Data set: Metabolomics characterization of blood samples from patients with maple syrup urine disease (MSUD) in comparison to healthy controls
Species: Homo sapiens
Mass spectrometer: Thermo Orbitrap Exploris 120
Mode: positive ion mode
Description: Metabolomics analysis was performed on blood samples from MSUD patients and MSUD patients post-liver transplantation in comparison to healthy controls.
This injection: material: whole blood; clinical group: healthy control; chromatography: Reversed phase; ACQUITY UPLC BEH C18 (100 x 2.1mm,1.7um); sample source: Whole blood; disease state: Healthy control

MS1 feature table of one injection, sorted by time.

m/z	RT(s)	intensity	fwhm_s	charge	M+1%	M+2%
376.814	29	3.5e5	2	-	-	-
614.586	29	3.3e5	2	-	-	-
684.569	29	3.3e5	2	-	-	-
626.612	29	3.3e5	2	-	-	-
682.573	29	3.3e5	2	-	-	-
524.681	29	3.3e5	2	-	-	-
285.895	29	3.2e5	2	-	-	-
554.630	29	3.2e5	2	-	-	-
406.675	29	3.0e5	2	-	-	-
714.521	29	2.9e5	1	-	-	-
342.772	29	2.8e5	1	-	-	-
666.595	29	2.8e5	1	-	-	-
530.624	29	2.8e5	2	-	-	-
574.598	29	2.8e5	2	-	-	-
784.506	29	2.7e5	2	-	-	-
616.583	29	2.7e5	2	-	-	-
394.785	29	2.6e5	2	-	-	-
716.519	29	2.5e5	2	-	-	-
782.509	29	2.5e5	1	-	-	-
548.596	29	2.5e5	2	-	-	-
706.579	29	2.5e5	1	-	-	-
298.797	29	2.4e5	2	-	-	-
428.683	29	2.4e5	1	-	-	-
486.689	29	2.3e5	2	-	-	-
366.785	29	2.3e5	2	-	-	-
794.535	29	2.2e5	1	-	-	-
706.490	29	2.2e5	2	-	-	-
536.706	29	2.2e5	2	-	-	-
656.564	29	2.2e5	1	-	-	-
296.800	29	2.2e5	2	-	-	-
688.518	29	2.1e5	2	-	-	-
224.865	29	2.1e5	2	-	-	-
418.702	29	2.1e5	2	-	-	-
522.673	29	2.1e5	1	-	-	-
734.580	29	2.1e5	2	-	-	-
402.728	29	2.0e5	1	-	-	-
842.465	29	1.9e5	1	-	-	-
504.613	29	1.9e5	2	-	-	-
570.603	29	1.8e5	2	-	-	-
606.643	29	1.8e5	2	-	-	-
466.631	29	1.6e5	2	-	-	-
222.029	30	1.7e6	2	-	-	-
412.710	30	1.1e6	2	-	-	-
212.080	30	8.3e5	2	-	-	-
227.223	30	5.4e5	1	-	-	-
206.055	30	4.9e5	2	-	-	-
175.144	30	4.2e5	3	-	-	-
192.999	30	3.8e5	3	-	-	-
698.547	30	3.6e5	2	-	-	-
208.048	30	3.6e5	1	-	-	-
538.656	30	3.4e5	2	-	-	-
316.769	30	2.9e5	2	-	-	-
584.626	30	2.6e5	2	-	-	-
532.622	30	2.5e5	2	-	-	-
758.502	30	2.4e5	1	-	-	-
492.634	30	2.4e5	2	-	-	-
372.730	30	2.3e5	2	-	-	-
452.744	30	1.9e5	2	-	-	-
526.677	30	1.8e5	1	-	-	-
444.665	30	1.8e5	2	-	-	-
348.079	30	1.7e6	1	-	-	-
220.106	30	1.5e6	2	-	-	-
165.967	30	9.8e5	2	-	-	-
198.124	30	9.6e5	2	-	-	-
174.124	30	8.5e5	2	-	-	-
120.102	30	8.4e5	2	-	-	-
181.962	30	7.7e5	2	-	-	-
380.027	30	6.5e5	1	-	-	-
388.704	30	5.3e5	2	-	-	-
478.611	30	3.8e5	2	-	-	-
386.707	30	3.7e5	2	-	-	-
203.932	30	3.6e5	3	-	-	-
165.988	30	3.0e5	3	-	-	-
196.106	30	2.9e5	1	-	-	-
442.192	30	2.8e5	5	-	-	-
343.854	30	2.6e5	2	-	-	-
480.608	30	2.6e5	2	-	-	-
364.908	30	2.3e5	1	-	-	-
438.721	30	2.0e5	1	-	-	-
528.627	30	2.0e5	1	-	-	-
460.640	30	1.9e5	2	-	-	-
208.972	30	7.3e5	3	-	-	-
149.993	30	5.3e5	2	-	-	-
191.040	30	4.1e5	3	-	-	-
231.938	30	3.4e5	3	-	-	-
247.912	30	2.8e5	3	-	-	-
546.598	30	2.7e5	2	-	-	-
291.975	30	2.5e5	2	-	-	-
169.986	30	2.3e5	2	-	-	-
166.951	30	2.2e5	1	-	-	-
370.733	30	2.2e5	2	-	-	-
241.008	30	1.1e6	2	-	-	-
195.977	30	7.4e5	2	-	-	-
302.988	30	4.7e5	1	-	-	-
224.986	30	4.4e5	2	-	-	-
188.176	30	3.5e5	2	-	-	-
446.663	30	2.5e5	2	-	-	-
448.660	30	2.3e5	2	-	-	-
374.727	30	1.8e5	2	-	-	-
215.965	30	1.6e5	1	-	-	-
175.119	31	1.0e6	3	-	-	-
180.003	31	7.0e5	2	-	-	-
287.014	31	6.0e5	1	-	-	-
123.594	31	5.3e5	2	-	-	-
200.068	31	5.3e5	1	-	-	-
193.983	31	4.8e5	2	-	-	-
280.947	31	4.8e5	2	-	-	-
259.892	31	4.3e5	3	-	-	-
275.866	31	4.2e5	3	-	-	-
252.163	31	3.5e5	2	-	-	-
177.134	31	3.3e5	1	-	-	-
225.035	31	3.1e5	1	-	-	-
164.128	31	2.9e5	2	-	-	-
249.045	31	2.9e5	1	-	-	-
354.879	31	2.8e5	2	-	-	-
536.569	31	2.4e5	1	-	-	-
356.876	31	2.3e5	2	-	-	-
264.973	31	2.2e5	2	-	-	-
276.001	31	2.0e5	2	-	-	-
261.890	31	2.0e5	2	-	-	-
198.053	31	1.8e5	3	-	-	-
340.903	31	1.7e5	1	-	-	-
320.717	31	1.6e6	2	-	-	-
185.960	31	1.5e6	3	-	-	-
170.092	31	1.4e6	2	-	-	-
246.784	31	1.3e6	3	-	-	-
304.743	31	1.2e6	1	-	-	-
244.787	31	1.2e6	3	-	-	-
318.719	31	1.1e6	2	-	-	-
302.745	31	1.1e6	1	-	-	-
322.714	31	1.1e6	1	-	-	-
262.758	31	1.0e6	3	-	-	-
188.139	31	8.9e5	2	-	-	-
246.181	31	8.3e5	2	-	-	-
336.691	31	8.3e5	2	-	-	-
319.887	31	7.9e5	2	-	-	-
454.605	31	7.8e5	1	-	-	-
209.957	31	7.5e5	3	-	-	-
221.042	31	7.3e5	2	-	-	-
306.740	31	7.2e5	2	-	-	-
98.996	31	6.5e5	1	-	-	-
189.135	31	6.4e5	2	-	-	-
303.913	31	5.9e5	2	-	-	-
167.022	31	5.8e5	2	-	-	-
229.980	31	5.6e5	2	-	-	-
396.646	31	5.4e5	1	-	-	-
468.582	31	5.2e5	1	-	-	-
334.693	31	5.2e5	2	-	-	-
254.019	31	5.1e5	3	-	-	-
248.781	31	5.0e5	3	-	-	-
436.634	31	4.8e5	1	-	-	-
264.755	31	4.6e5	3	-	-	-
392.652	31	4.5e5	1	3	54	-
173.092	31	4.3e5	2	-	-	-
288.769	31	4.2e5	1	-	-	-
158.922	31	3.9e5	2	-	-	-
296.921	31	3.8e5	2	-	-	-
152.032	31	3.6e5	2	-	-	-
528.538	31	3.5e5	1	-	-	-
333.825	31	3.5e5	2	-	-	-
246.917	31	3.4e5	3	-	-	-
205.068	31	3.2e5	2	-	-	-
257.003	31	3.1e5	2	-	-	-
510.566	31	3.0e5	1	-	-	-
379.843	31	3.0e5	1	-	-	-
393.819	31	3.0e5	1	-	-	-
472.576	31	3.0e5	1	-	-	-
395.817	31	2.9e5	1	-	-	-
192.024	31	2.9e5	2	-	-	-
324.711	31	2.7e5	2	-	-	-
305.871	31	2.7e5	2	-	-	-
309.058	31	2.6e5	2	-	-	-
398.644	31	2.6e5	1	-	-	-
335.822	31	2.5e5	2	-	-	-
142.047	31	2.5e5	2	-	-	-
305.910	31	2.5e5	2	-	-	-
409.755	31	2.4e5	1	-	-	-
338.905	31	2.4e5	1	-	-	-
297.905	31	2.3e5	1	-	-	-
230.943	31	2.3e5	2	-	-	-
282.944	31	2.3e5	1	-	-	-
172.001	31	2.3e5	2	-	-	-
290.766	31	2.3e5	1	-	-	-
351.796	31	2.3e5	2	-	-	-
277.864	31	2.2e5	2	-	-	-
340.685	31	2.1e5	2	-	-	-
412.974	31	2.0e5	1	-	-	-
354.025	31	2.0e5	1	-	-	-
393.781	31	2.0e5	1	-	-	-
317.851	31	2.0e5	1	-	-	-
151.048	31	1.9e5	2	-	-	-
453.775	31	1.9e5	1	-	-	-
190.823	31	1.9e5	1	-	-	-
176.894	31	1.7e5	2	-	-	-
267.915	31	1.7e5	1	-	-	-
308.737	31	1.6e5	1	-	-	-
158.021	31	1.6e5	1	-	-	-
207.998	31	1.6e6	2	-	-	-
390.992	31	1.6e6	2	-	-	-
170.854	31	1.2e6	3	-	-	-
406.966	31	1.2e6	1	-	-	-
245.954	31	1.2e6	2	-	-	-
186.828	31	1.2e6	3	-	-	-
170.042	31	1.1e6	2	-	-	-
163.978	31	1.1e6	2	-	-	-
174.896	31	1.1e6	2	-	-	-
279.048	31	9.9e5	2	-	-	-
172.851	31	9.2e5	2	-	-	-
375.018	31	8.4e5	2	1	20	-
188.825	31	7.8e5	3	-	-	-
378.675	31	7.4e5	1	-	-	-
452.608	31	7.4e5	1	-	-	-
261.928	31	7.1e5	2	-	-	-
394.649	31	7.0e5	1	-	-	-
276.985	31	6.9e5	2	-	-	-
380.672	31	6.5e5	1	-	-	-
470.579	31	5.4e5	1	-	-	-
261.011	31	5.4e5	2	-	-	-
338.688	31	5.4e5	1	-	-	-
464.924	31	4.8e5	1	-	-	-
272.977	31	4.8e5	2	-	-	-
438.631	31	4.5e5	1	-	-	-
448.950	31	4.4e5	1	-	-	-
376.678	31	4.4e5	1	-	-	-
228.813	31	4.2e5	1	-	-	-
335.861	31	4.2e5	2	-	-	-
456.602	31	4.2e5	1	-	-	-
286.772	31	3.8e5	1	-	-	-
237.181	31	3.8e5	1	-	-	-
230.810	31	3.6e5	1	-	-	-
362.701	31	3.5e5	1	-	-	-
486.906	31	3.5e5	1	-	-	-
366.892	31	3.2e5	1	-	-	-
450.611	31	3.1e5	1	3	64	-
512.564	31	3.0e5	1	-	-	-
377.845	31	3.0e5	1	-	-	-
278.982	31	2.9e5	1	-	-	-
428.948	31	2.9e5	1	-	-	-
408.964	31	2.8e5	1	-	-	-
281.931	31	2.6e5	1	-	-	-
168.006	31	2.5e5	1	-	-	-
334.944	31	2.4e5	1	-	-	-
155.043	31	2.3e5	2	-	-	-
252.015	31	2.3e5	1	-	-	-
238.045	31	2.3e5	2	-	-	-
480.898	31	2.2e5	1	-	-	-
399.090	31	2.2e5	1	-	-	-
105.104	31	2.1e5	2	-	-	-
247.952	31	2.0e5	1	-	-	-
336.941	31	1.9e5	1	-	-	-
407.757	31	1.9e5	1	-	-	-
391.783	31	1.9e5	1	-	-	-
298.918	31	1.6e5	2	-	-	-
186.016	32	1.5e6	2	-	-	-
198.085	32	6.1e5	2	-	-	-
171.017	32	5.6e5	2	-	-	-
243.038	32	2.7e5	2	-	-	-
170.165	32	2.6e5	1	-	-	-
338.985	32	2.6e5	2	-	-	-
236.041	32	2.4e5	2	-	-	-
204.009	32	2.3e5	2	-	-	-
216.057	32	2.3e5	1	-	-	-
116.034	32	1.8e5	2	-	-	-
106.050	32	8.4e5	2	-	-	-
337.062	32	7.8e5	2	-	-	-
260.053	32	3.9e5	2	-	-	-
76.039	32	2.6e5	1	-	-	-
263.074	32	2.5e5	2	-	-	-
298.993	32	2.4e5	1	-	-	-
332.051	32	2.4e5	4	-	-	-
378.037	32	2.2e5	1	-	-	-
88.039	32	2.0e5	2	-	-	-
133.061	32	1.2e6	2	-	-	-
294.095	32	1.2e6	1	-	-	-
184.073	32	1.1e6	2	-	-	-
198.097	32	1.0e6	1	1	12	-
102.055	32	7.3e5	2	-	-	-
241.103	32	4.8e5	2	-	-	-
645.127	32	4.7e5	2	-	-	-
76.076	32	4.2e5	3	-	-	-
277.176	32	3.6e5	1	-	-	-
256.103	32	3.2e5	1	-	-	-
163.110	32	3.1e5	3	-	-	-
142.026	32	2.8e5	1	-	-	-
319.161	32	2.6e5	2	-	-	-
308.109	32	1.9e5	3	-	-	-
309.129	32	1.8e5	2	-	-	-
261.037	32	1.7e6	2	1	6	-
216.063	32	1.2e6	2	-	-	-
146.081	32	1.1e6	4	-	-	-
127.039	32	1.0e6	3	-	-	-
205.082	32	8.4e5	5	-	-	-
166.053	32	7.4e5	2	-	-	-
180.087	32	6.6e5	3	-	-	-
270.118	32	4.2e5	2	-	-	-
252.108	32	3.9e5	2	-	-	-
212.043	32	3.5e5	3	-	-	-
225.016	32	3.5e5	2	-	-	-
74.060	32	2.9e5	2	-	-	-
179.055	32	2.5e5	2	-	-	-
191.066	32	2.4e5	2	-	-	-
109.029	32	2.1e5	3	-	-	-
266.056	32	2.0e5	2	-	-	-
183.086	32	2.0e5	2	-	-	-
115.087	32	1.7e5	2	-	-	-
262.140	32	1.7e5	2	-	-	-
349.208	32	1.7e5	2	-	-	-
85.028	33	1.1e6	2	-	-	-
340.081	33	9.7e5	4	1	19	-
159.051	33	8.2e5	2	-	-	-
223.092	33	6.9e5	2	-	-	-
468.194	33	5.7e5	2	-	-	-
84.044	33	5.1e5	3	-	-	-
338.065	33	3.6e5	4	-	-	-
243.027	33	2.6e5	5	-	-	-
508.154	33	2.6e5	2	-	-	-
273.049	33	2.1e5	3	-	-	-
171.005	33	2.0e5	4	-	-	-
182.048	33	2.0e5	2	-	-	-
161.092	33	1.6e5	2	-	-	-
227.125	33	1.3e6	2	-	-	-
145.050	33	1.2e6	3	1	10	-
73.275	33	9.8e5	2	-	-	-
97.029	33	7.9e5	2	-	-	-
187.000	33	6.0e5	4	-	-	-
163.060	33	5.7e5	3	-	-	-
177.087	33	5.5e5	2	-	-	-
103.039	33	3.8e5	2	-	-	-
347.167	33	3.8e5	2	-	-	-
222.097	33	3.0e5	4	-	-	-
432.171	33	2.8e5	2	-	-	-
403.156	33	2.5e5	2	-	-	-
168.990	33	2.3e5	4	-	-	-
447.068	33	2.2e5	3	-	-	-
115.063	33	2.0e5	2	-	-	-
462.182	33	1.8e5	1	-	-	-
144.066	33	1.8e5	5	-	-	-
133.050	33	1.8e5	6	-	-	-
167.048	33	1.6e5	3	-	-	-
406.157	33	1.2e6	2	1	13	-
356.076	33	5.8e5	4	-	-	-
381.080	33	4.8e5	3	1	24	-
263.053	33	4.4e5	2	-	-	-
317.056	33	4.1e5	4	-	-	-
490.177	33	3.9e5	2	-	-	-
365.105	33	3.7e5	2	-	-	-
245.061	33	3.1e5	2	-	-	-
262.103	33	2.3e5	4	-	-	-
632.172	33	2.0e5	3	-	-	-
623.145	33	2.0e5	2	-	-	-
385.145	33	1.8e5	1	-	-	-
310.113	33	3.8e5	5	-	-	-
117.055	33	3.6e5	7	-	-	-
489.115	34	6.1e5	3	-	-	-
143.034	34	2.1e5	4	-	-	-
170.033	34	2.0e5	2	-	-	-
293.081	34	1.3e6	4	-	-	-
323.145	34	7.9e5	3	-	-	-
191.103	34	6.4e5	4	-	-	-
293.073	34	6.2e5	7	-	-	-
493.063	34	3.9e5	3	-	-	-
406.042	34	3.8e5	2	-	-	-
405.009	34	3.7e5	7	-	-	-
351.013	34	3.5e5	9	-	-	-
716.258	34	3.0e5	3	-	-	-
615.236	34	2.8e5	2	-	-	-
349.018	34	1.2e6	6	-	-	-
263.146	34	1.2e6	2	-	-	-
263.088	34	8.2e5	11	-	-	-
785.154	34	2.0e5	1	-	-	-
608.149	34	1.8e5	1	-	-	-
477.079	34	7.4e5	2	1	27	-
291.167	34	4.1e5	2	-	-	-
383.983	34	4.1e5	2	-	-	-
186.076	34	3.9e5	4	-	-	-
688.126	34	3.6e5	2	-	-	-
526.073	34	3.3e5	3	-	-	-
421.157	34	2.2e5	3	-	-	-
191.019	34	1.8e5	7	-	-	-
284.080	34	1.6e5	2	-	-	-
133.074	35	1.5e6	3	-	-	-
204.087	35	9.2e5	5	-	-	-
769.170	35	9.0e5	2	1	30	-
381.986	35	8.7e5	4	-	-	-
344.014	35	7.4e5	6	-	-	-
360.150	35	7.0e5	3	-	-	-
302.019	35	4.6e5	3	-	-	-
383.965	35	4.2e5	3	-	-	-
676.056	35	4.0e5	5	1	34	-
138.055	35	2.9e5	3	-	-	-
162.076	35	2.9e5	2	-	-	-
306.093	35	2.8e5	3	-	-	-
636.105	35	2.7e5	6	-	-	-
482.198	35	1.6e5	3	-	-	-
930.191	35	1.4e6	4	1	42	12
293.077	35	8.0e5	5	-	-	-
461.073	35	7.5e5	2	-	-	-
188.103	35	6.4e5	3	-	-	-
458.187	35	2.7e5	2	-	-	-
708.256	35	2.5e5	1	-	-	-
